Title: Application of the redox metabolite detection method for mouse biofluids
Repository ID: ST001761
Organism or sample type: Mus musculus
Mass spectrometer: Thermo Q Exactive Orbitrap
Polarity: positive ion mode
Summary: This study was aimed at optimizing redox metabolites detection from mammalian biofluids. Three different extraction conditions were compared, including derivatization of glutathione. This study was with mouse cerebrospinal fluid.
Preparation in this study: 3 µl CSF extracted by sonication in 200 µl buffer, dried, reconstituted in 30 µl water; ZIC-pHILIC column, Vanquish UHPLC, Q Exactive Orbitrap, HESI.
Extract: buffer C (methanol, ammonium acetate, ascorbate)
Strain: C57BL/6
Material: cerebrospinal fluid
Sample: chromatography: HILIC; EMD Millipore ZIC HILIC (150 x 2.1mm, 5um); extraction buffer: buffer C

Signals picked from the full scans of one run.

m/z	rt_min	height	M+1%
118.086	18.47	4.4e4	-
129.066	18.47	2.6e4	-
156.150	18.47	2.3e4	-
576.409	18.47	2.2e4	-
155.047	18.47	1.8e4	-
457.157	18.47	1.7e4	-
372.066	18.47	1.6e4	-
143.070	18.47	1.5e4	-
305.268	18.47	1.3e4	-
112.076	18.47	1.3e4	-
358.888	18.47	1.2e4	-
300.923	18.50	3.4e4	-
223.980	18.50	2.0e4	-
114.111	18.50	1.4e4	-
230.175	18.50	1.3e4	-
116.071	18.53	1.8e4	-
166.097	18.53	1.8e4	-
159.100	18.53	1.7e4	-
173.165	18.53	1.7e4	-
153.066	18.53	1.6e4	-
403.305	18.53	1.2e4	-
141.127	18.53	1.2e4	-
400.882	18.55	2.8e4	-
152.071	18.55	2.0e4	-
137.071	18.55	2.0e4	-
274.959	18.55	1.9e4	-
296.917	18.55	1.3e4	-
196.967	18.58	5.5e4	-
102.013	18.58	4.0e4	-
338.894	18.58	2.2e4	-
127.087	18.58	2.1e4	-
140.118	18.58	2.0e4	-
326.146	18.58	1.9e4	-
150.091	18.58	1.7e4	-
224.083	18.58	1.7e4	-
204.123	18.58	1.2e4	-
129.091	18.60	2.5e4	-
145.170	18.60	2.2e4	-
198.112	18.60	2.2e4	-
155.082	18.60	1.7e4	-
98.096	18.60	1.3e4	-
173.117	18.63	2.4e4	-
580.321	18.63	1.8e4	-
188.942	18.63	1.8e4	-
166.046	18.63	1.6e4	-
297.925	18.65	2.6e4	-
143.081	18.65	1.9e4	-
214.939	18.65	1.8e4	-
154.050	18.65	1.7e4	-
221.074	18.65	1.7e4	-
221.138	18.65	1.6e4	-
305.251	18.68	1.9e4	-
760.218	18.68	1.9e4	-
137.025	18.68	1.8e4	-
125.060	18.68	1.8e4	-
200.201	18.68	1.7e4	-
161.092	18.68	1.3e4	-
163.112	18.70	2.4e4	-
199.133	18.70	2.2e4	-
158.118	18.70	1.9e4	-
129.127	18.70	1.6e4	-
376.900	18.73	2.2e4	-
168.102	18.73	1.9e4	-
222.946	18.73	1.9e4	-
434.831	18.73	1.6e4	-
293.174	18.73	1.5e4	-
159.157	18.73	1.3e4	-
187.133	18.75	2.4e4	-
360.863	18.75	2.2e4	-
173.081	18.75	1.9e4	-
256.933	18.75	1.7e4	-
145.122	18.75	1.6e4	-
187.945	18.75	1.6e4	-
91.054	18.75	1.2e4	-
139.018	18.78	7.6e4	-
215.973	18.78	2.4e4	-
298.922	18.78	2.1e4	-
195.138	18.78	1.8e4	-
143.118	18.78	1.7e4	-
125.037	18.78	1.4e4	-
231.159	18.78	1.3e4	-
98.984	18.80	3.3e4	-
686.199	18.80	2.0e4	-
322.294	18.80	1.8e4	-
222.112	18.80	1.3e4	-
195.974	18.80	1.3e4	-
298.959	18.80	1.2e4	-
340.915	18.83	3.2e4	-
240.142	18.83	2.2e4	-
322.905	18.83	2.2e4	-
197.117	18.83	2.0e4	-
100.039	18.83	1.8e4	-
167.143	18.83	1.7e4	-
137.060	18.83	1.6e4	-
832.239	18.83	1.6e4	-
374.866	18.83	1.6e4	-
149.071	18.83	1.5e4	-
195.088	18.83	1.2e4	-
143.154	18.85	3.1e4	-
126.091	18.85	2.1e4	-
